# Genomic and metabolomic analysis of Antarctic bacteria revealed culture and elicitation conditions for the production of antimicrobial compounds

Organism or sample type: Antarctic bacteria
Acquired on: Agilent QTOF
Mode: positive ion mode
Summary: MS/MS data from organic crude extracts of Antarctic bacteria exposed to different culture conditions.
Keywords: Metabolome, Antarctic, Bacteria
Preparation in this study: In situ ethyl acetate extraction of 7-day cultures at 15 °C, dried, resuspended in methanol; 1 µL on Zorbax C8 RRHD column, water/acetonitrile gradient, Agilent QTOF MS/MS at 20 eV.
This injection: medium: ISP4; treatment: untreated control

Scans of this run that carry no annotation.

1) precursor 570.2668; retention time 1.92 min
m/z (Th),RelativeIntensity
195.0614,8.77
211.9977,7.26
257.2664,8.87
371.1451,9.59
382.1702,9.16
413.2315,8.58
453.1663,14.93
542.2664,11.13
543.2621,18.97
570.2740,100.00

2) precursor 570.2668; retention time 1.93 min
m/z (Th),RelativeIntensity
132.0752,24.99
213.0801,16.77
214.1202,14.93
219.1157,15.25
386.1875,16.92
395.1903,35.28
500.2075,24.54
542.2728,41.55
552.2811,13.21
570.2637,100.00

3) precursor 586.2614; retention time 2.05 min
m/z (Th),RelativeIntensity
140.0653,0.98
193.9984,1.76
210.1488,0.59
214.2519,0.81
242.2793,0.88
289.1738,0.59
360.1760,0.98
411.1990,0.62
503.1194,0.65
586.2623,100.00

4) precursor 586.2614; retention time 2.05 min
m/z (Th),RelativeIntensity
177.1145,2.08
214.2536,1.33
222.1413,1.34
234.9287,1.13
320.9625,1.60
456.0417,1.22
470.2169,1.05
568.4799,1.09
582.7069,1.89
586.2611,100.00

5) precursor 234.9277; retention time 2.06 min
m/z (Th),RelativeIntensity
57.0317,50.00
57.0716,100.00
107.0875,25.73
153.1245,34.61
160.0383,32.94
181.0459,41.68
191.1058,23.42
195.1042,32.76
209.1131,22.24
219.1045,23.30

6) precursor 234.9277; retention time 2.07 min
m/z (Th),RelativeIntensity
57.0694,94.35
107.0452,61.62
121.0970,78.63
122.0735,65.23
123.0825,100.00
125.0584,91.90
143.0818,79.97
153.0512,55.68
177.0503,55.53
192.0902,56.90

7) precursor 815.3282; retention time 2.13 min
m/z (Th),RelativeIntensity
184.0694,5.64
309.0728,6.28
434.2370,4.65
454.1668,9.92
471.1843,13.24
675.1792,4.53
721.4162,4.53
730.2703,4.66
734.4070,4.87
815.3231,100.00

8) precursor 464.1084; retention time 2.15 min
m/z (Th),RelativeIntensity
157.1161,11.34
268.1543,9.67
270.1424,7.03
282.3393,10.48
293.9968,12.04
294.2704,6.80
325.2755,37.28
385.2899,14.36
458.7909,6.45
464.1078,100.00

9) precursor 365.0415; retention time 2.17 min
m/z (Th),RelativeIntensity
81.0317,100.00
82.0330,5.91
148.0741,12.01
175.0839,28.59
338.0288,18.12
340.0310,9.22
365.0451,21.01

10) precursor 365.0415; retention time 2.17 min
m/z (Th),RelativeIntensity
50.0016,24.23
60.0502,23.12
69.0316,22.23
69.0734,55.57
81.0304,100.00
85.1008,18.48
134.1062,16.80
172.9510,17.33
174.9544,48.39
176.9473,29.57

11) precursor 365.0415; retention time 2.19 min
m/z (Th),RelativeIntensity
50.0022,4.07
81.0310,100.00
82.0353,6.81
175.0872,5.51
214.9393,18.85
338.0326,8.28
340.0212,18.82
365.0421,18.05

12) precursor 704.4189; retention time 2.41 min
m/z (Th),RelativeIntensity
390.2227,2.59
431.1913,4.49
461.0544,3.06
492.2586,4.97
517.2964,2.30
605.3452,2.06
661.3002,2.82
689.2885,1.37
701.8915,1.79
704.4266,100.00

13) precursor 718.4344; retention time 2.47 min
m/z (Th),RelativeIntensity
506.3034,0.58
718.4379,100.00

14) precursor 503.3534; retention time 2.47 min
m/z (Th),RelativeIntensity
222.1233,6.39
503.3554,100.00

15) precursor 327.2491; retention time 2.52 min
m/z (Th),RelativeIntensity
212.2569,100.00
268.3204,81.32
311.3246,69.94
313.3608,69.86

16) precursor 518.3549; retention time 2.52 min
m/z (Th),RelativeIntensity
87.0608,100.00
447.3684,53.42
511.8730,14.32
516.2513,11.66

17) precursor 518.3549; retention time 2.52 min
m/z (Th),RelativeIntensity
154.1054,33.23
181.1784,19.67
279.1489,21.98
334.2582,100.00
335.2614,42.65
401.3371,37.21
402.3362,25.56
447.3347,80.42
448.3460,38.33
449.3601,17.26

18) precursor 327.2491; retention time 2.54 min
m/z (Th),RelativeIntensity
310.3298,100.00
313.2946,77.70
325.4196,50.51

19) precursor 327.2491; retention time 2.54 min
m/z (Th),RelativeIntensity
70.0846,67.42
71.1015,57.86
92.0889,30.77
230.2634,66.53
268.3243,47.98
284.3172,71.22
310.3222,85.58
311.3328,72.64
312.3131,100.00
312.3372,43.29

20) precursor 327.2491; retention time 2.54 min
m/z (Th),RelativeIntensity
57.0865,64.99
58.0814,100.00
70.0812,18.37
71.1042,39.58
86.0820,21.26
88.0947,78.71
92.0886,42.70
100.0933,20.14
106.1046,18.29
126.1481,20.12

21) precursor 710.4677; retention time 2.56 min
m/z (Th),RelativeIntensity
288.1571,8.03
332.2095,7.69
419.2511,27.49
420.2499,6.62
430.2597,6.41
466.2844,13.99
579.3669,10.71
579.3834,7.67
692.4630,10.26
710.4703,100.00

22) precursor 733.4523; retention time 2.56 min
m/z (Th),RelativeIntensity
57.0725,1.18
214.9954,0.72
242.2905,1.07
506.2909,0.96
620.3678,0.66
691.0905,0.51
733.4557,100.00

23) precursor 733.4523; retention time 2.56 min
m/z (Th),RelativeIntensity
199.1557,7.44
242.2832,4.45
420.2522,4.43
572.3319,5.31
574.3593,5.84
619.3602,6.54
620.3696,14.07
621.3484,4.48
715.4597,8.64
733.4549,100.00

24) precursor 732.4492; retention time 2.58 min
m/z (Th),RelativeIntensity
195.0030,6.08
309.2245,10.33
330.2478,5.26
370.9510,7.53
387.2223,8.09
587.3591,9.67
612.4463,6.67
714.5809,8.15
726.0317,6.42
732.4562,100.00

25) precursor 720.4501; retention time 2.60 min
m/z (Th),RelativeIntensity
257.1335,8.62
503.1129,8.40
545.3361,7.13
601.3992,10.18
607.3775,41.09
608.3681,14.90
677.4346,7.04
702.4308,7.32
705.5045,10.34
720.4442,100.00

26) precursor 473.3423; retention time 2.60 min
m/z (Th),RelativeIntensity
57.0662,4.53
59.0480,1.75
71.0570,2.17
143.0348,1.87
219.1712,5.03
395.2619,2.86
419.2175,1.14
438.2827,1.69
442.2932,1.45
473.3436,100.00

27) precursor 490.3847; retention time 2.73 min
m/z (Th),RelativeIntensity
140.0692,41.26
141.0677,11.66
190.1192,12.26
284.2959,10.13
391.3235,16.02
392.3337,22.80
419.2820,8.21
472.3665,8.99
473.3862,15.66
490.3845,100.00

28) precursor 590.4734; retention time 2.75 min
m/z (Th),RelativeIntensity
59.0472,7.76
133.0872,3.77
327.3320,1.38
491.4306,2.72
503.3764,2.17
509.1614,2.15
510.1849,2.43
575.3855,1.68
587.1625,1.41
590.4749,100.00

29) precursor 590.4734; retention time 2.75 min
m/z (Th),RelativeIntensity
59.0486,11.23
140.0673,16.31
203.1702,9.60
207.0476,8.95
472.4170,10.11
491.4044,27.49
492.4009,14.84
572.4580,24.28
574.4643,16.27
590.4739,100.00

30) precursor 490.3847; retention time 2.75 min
m/z (Th),RelativeIntensity
147.1041,11.83
229.8218,5.90
257.2445,5.49
371.0177,7.92
373.2976,7.15
376.2498,4.03
391.3063,9.05
481.8429,11.90
488.1049,4.18
490.3831,100.00

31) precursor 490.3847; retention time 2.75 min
m/z (Th),RelativeIntensity
125.0584,6.80
225.1183,3.70
284.2912,5.45
392.3215,6.12
408.1307,10.50
419.3002,0.78
472.3718,1.15
475.7672,1.39
490.3849,100.00

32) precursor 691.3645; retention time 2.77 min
m/z (Th),RelativeIntensity
247.2528,1.16
569.1487,1.59
580.1796,1.48
614.8839,3.36
637.3079,2.18
679.9848,6.97
685.9765,3.50
687.4427,1.43
687.5361,1.36
691.3681,100.00

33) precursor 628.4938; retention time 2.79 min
m/z (Th),RelativeIntensity
89.0604,23.55
177.1190,20.37
243.1145,18.66
309.1800,13.87
318.2038,26.88
415.2486,25.37
461.2206,13.00
611.5020,16.32
614.1705,17.07
628.4952,100.00

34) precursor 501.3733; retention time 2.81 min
m/z (Th),RelativeIntensity
73.0871,2.43
212.2428,1.59
294.3121,3.84
300.1721,3.94
304.0901,1.73
398.2681,2.67
400.9818,1.32
415.3470,1.18
476.2055,1.76
501.3745,100.00

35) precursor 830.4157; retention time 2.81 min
m/z (Th),RelativeIntensity
167.0781,2.80
338.3338,3.00
443.0152,2.49
485.1645,3.67
498.1016,4.86
538.1578,3.81
643.4135,5.92
813.4180,2.34
826.3538,2.23
830.4120,100.00

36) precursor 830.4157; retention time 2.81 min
m/z (Th),RelativeIntensity
212.0726,7.18
233.1788,8.16
248.1596,7.24
348.1649,6.95
523.2286,10.08
612.2429,11.13
693.3534,6.87
742.3414,6.09
759.5825,6.65
830.4213,100.00

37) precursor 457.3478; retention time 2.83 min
m/z (Th),RelativeIntensity
242.2842,0.81
400.2859,0.72
405.7495,0.73
413.0205,0.94
455.0463,0.70
455.3547,0.66
457.3511,100.00

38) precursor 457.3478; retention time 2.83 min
m/z (Th),RelativeIntensity
62.9811,100.00
455.0315,28.34

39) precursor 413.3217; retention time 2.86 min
m/z (Th),RelativeIntensity
87.0417,5.61
326.9644,7.02
354.3257,12.27
410.8338,2.89
413.3197,100.00

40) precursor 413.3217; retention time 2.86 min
m/z (Th),RelativeIntensity
87.0467,14.37
142.9441,2.42
312.2723,1.59
413.3192,100.00

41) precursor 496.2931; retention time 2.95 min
m/z (Th),RelativeIntensity
168.0209,18.53
496.2942,100.00

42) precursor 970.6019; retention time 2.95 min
m/z (Th),RelativeIntensity
496.2973,17.57
497.2859,38.31
498.3136,7.54
799.2403,2.24
926.8506,4.04
955.6116,2.38
970.6042,100.00

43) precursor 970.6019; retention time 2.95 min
m/z (Th),RelativeIntensity
157.1205,46.26
446.1719,5.66
484.1300,5.93
496.2936,100.00
497.2983,90.19
498.2917,8.71
800.4628,10.08
908.4532,10.47
968.6617,11.10
970.6103,57.81

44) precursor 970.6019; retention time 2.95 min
m/z (Th),RelativeIntensity
57.0350,7.03
157.1223,14.15
496.2953,93.99
497.2897,100.00
497.3146,40.36
498.2989,18.80
498.3221,13.84
572.1915,17.44
858.2833,14.34
910.7012,9.17

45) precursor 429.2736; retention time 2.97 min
m/z (Th),RelativeIntensity
124.3838,4.69
427.4276,5.44
429.2741,100.00

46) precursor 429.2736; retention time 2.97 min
m/z (Th),RelativeIntensity
73.0441,3.53
109.1009,14.58
123.1156,7.37
148.9941,3.62
211.1036,11.76
321.1710,3.14
323.3255,4.99
373.1592,8.20
374.2550,3.31
429.2746,100.00

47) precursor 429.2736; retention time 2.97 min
m/z (Th),RelativeIntensity
67.0522,43.24
119.0488,83.64
135.0775,29.61
157.0838,35.18
274.0937,3.78
289.0413,64.75
303.1265,68.12
311.2908,39.79
429.2748,100.00

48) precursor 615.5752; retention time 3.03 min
m/z (Th),RelativeIntensity
125.1323,0.97
214.0867,1.55
221.9144,1.85
346.0830,1.41
484.3498,1.69
510.1803,1.94
514.3371,1.41
548.3327,1.13
573.3066,1.06
615.5783,100.00

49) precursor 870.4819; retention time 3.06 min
m/z (Th),RelativeIntensity
219.1726,3.03
414.1502,1.71
415.1718,1.73
772.6639,1.39
787.3982,1.33
813.4052,1.40
814.4160,1.15
826.4794,1.30
834.4009,2.01
870.4853,100.00

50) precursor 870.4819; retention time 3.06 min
m/z (Th),RelativeIntensity
100.0809,3.22
117.0889,4.79
390.2561,5.27
419.2572,2.27
475.7916,2.84
533.6323,2.48
579.2327,2.37
624.3185,3.75
652.3135,3.16
870.4877,100.00

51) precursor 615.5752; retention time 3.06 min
m/z (Th),RelativeIntensity
220.0811,1.15
270.1524,2.07
337.0720,0.56
466.3092,0.98
487.3212,1.33
585.2900,0.95
613.0755,0.76
615.5790,100.00

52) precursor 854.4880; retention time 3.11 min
m/z (Th),RelativeIntensity
184.0749,2.93
362.0942,1.99
450.5130,2.32
580.2548,2.47
580.3241,5.86
798.4149,9.25
799.4194,1.72
814.1890,3.27
848.9967,2.65
854.4907,100.00

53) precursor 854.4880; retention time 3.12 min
m/z (Th),RelativeIntensity
157.1204,3.57
219.1741,4.09
244.2359,3.20
430.7941,5.10
535.4225,6.07
582.2584,6.33
796.4602,6.79
798.4317,13.81
799.4511,7.90
854.4885,100.00

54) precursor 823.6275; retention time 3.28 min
m/z (Th),RelativeIntensity
59.0499,0.75
173.1153,0.57
175.1271,0.71
267.1731,1.27
275.2136,1.34
545.0097,0.79
547.4652,1.37
590.4371,1.40
625.0304,1.09
823.6329,100.00

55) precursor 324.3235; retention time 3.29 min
m/z (Th),RelativeIntensity
121.0648,30.62
241.0529,60.26
265.1182,100.00

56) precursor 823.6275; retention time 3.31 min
m/z (Th),RelativeIntensity
506.3697,0.87
790.0894,0.77
805.0490,0.65
818.5667,0.83
823.6368,100.00

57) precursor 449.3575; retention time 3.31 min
m/z (Th),RelativeIntensity
89.0591,8.56
151.1013,11.94
152.1035,6.46
175.0171,1.89
315.2987,1.63
360.3132,1.14
432.3390,3.93
433.3665,3.54
449.3589,100.00

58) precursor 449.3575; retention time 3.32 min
m/z (Th),RelativeIntensity
81.0689,19.90
153.1001,21.44
186.2155,21.81
195.0916,24.34
207.1726,20.43
257.2670,27.56
291.2530,11.13
298.2642,17.83
327.2357,10.91
449.3604,100.00

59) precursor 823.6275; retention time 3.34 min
m/z (Th),RelativeIntensity
52.0354,0.55
60.0637,0.58
175.1285,1.01
407.2957,0.56
511.4141,0.90
556.4054,0.71
823.6346,100.00

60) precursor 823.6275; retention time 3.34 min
m/z (Th),RelativeIntensity
348.3057,0.63
371.7708,0.97
374.2974,0.94
567.6479,0.52
817.5955,0.89
823.6321,100.00

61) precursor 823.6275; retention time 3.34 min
m/z (Th),RelativeIntensity
59.0487,1.97
123.1216,1.63
237.1626,1.66
307.2349,1.40
313.2391,1.92
326.3032,1.82
505.3801,3.08
550.3575,1.40
657.6094,1.59
823.6321,100.00

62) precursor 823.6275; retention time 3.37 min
m/z (Th),RelativeIntensity
367.7291,0.85
377.1532,0.82
511.4225,3.44
549.3864,0.90
553.3649,1.30
608.4015,1.18
819.0497,0.60
820.7725,0.70
821.4960,0.82
823.6302,100.00

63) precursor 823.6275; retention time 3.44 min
m/z (Th),RelativeIntensity
132.1047,15.16
175.1307,2.25
305.2318,2.66
313.3175,2.63
327.7493,3.16
342.7705,4.03
343.2531,2.64
371.7872,2.47
815.6158,4.21
823.6286,100.00

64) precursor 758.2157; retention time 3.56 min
m/z (Th),RelativeIntensity
73.0460,10.47
147.0688,7.67
281.0480,27.66
297.0776,7.53
355.0697,5.81
371.0980,9.44
372.0992,9.97
429.0931,12.54
503.1055,11.13
758.2183,100.00

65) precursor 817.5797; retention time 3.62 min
m/z (Th),RelativeIntensity
433.2445,0.93
469.4901,1.80
483.3551,3.53
505.3642,1.44
579.4236,1.79
639.3600,4.96
680.4363,3.12
813.0974,0.87
814.2274,1.36
817.5820,100.00

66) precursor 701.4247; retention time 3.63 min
m/z (Th),RelativeIntensity
59.0481,10.12
360.2284,26.51
383.9152,11.35
484.3232,9.64
511.3154,19.49
645.3685,59.38
646.3718,33.54
647.3857,13.31
698.1513,16.50
701.4306,100.00

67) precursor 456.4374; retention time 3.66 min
m/z (Th),RelativeIntensity
55.0438,4.53
57.0706,6.55
70.0673,2.85
88.0719,4.47
200.2000,28.61
201.2083,3.44
255.2274,4.24
283.2650,19.23
284.2637,15.87
456.4393,100.00

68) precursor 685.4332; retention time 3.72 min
m/z (Th),RelativeIntensity
685.4388,100.00

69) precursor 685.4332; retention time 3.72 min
m/z (Th),RelativeIntensity
685.4391,100.00

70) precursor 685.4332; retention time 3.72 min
m/z (Th),RelativeIntensity
685.4392,100.00

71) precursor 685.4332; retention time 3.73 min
m/z (Th),RelativeIntensity
685.3567,0.55
685.4399,100.00

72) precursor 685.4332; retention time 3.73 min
m/z (Th),RelativeIntensity
685.4385,100.00

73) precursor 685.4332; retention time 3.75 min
m/z (Th),RelativeIntensity
685.4384,100.00
685.6581,0.60
685.7382,0.55

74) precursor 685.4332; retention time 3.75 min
m/z (Th),RelativeIntensity
685.3625,0.53
685.4368,100.00

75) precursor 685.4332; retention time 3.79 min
m/z (Th),RelativeIntensity
597.1962,0.58
685.4366,100.00

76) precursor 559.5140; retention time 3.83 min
m/z (Th),RelativeIntensity
559.3604,0.61
559.5167,100.00
559.7601,0.60
559.8152,0.57

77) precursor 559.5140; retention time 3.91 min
m/z (Th),RelativeIntensity
559.4153,2.36
559.5157,100.00
559.5945,0.53
559.7783,0.72
559.8729,0.85

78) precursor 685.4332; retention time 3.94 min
m/z (Th),RelativeIntensity
73.0457,29.32
147.0647,6.82
207.0325,5.02
221.0821,4.91
265.0197,4.90
341.0124,10.21
342.0177,9.38
343.0158,13.66
357.0698,6.07
685.4334,100.00
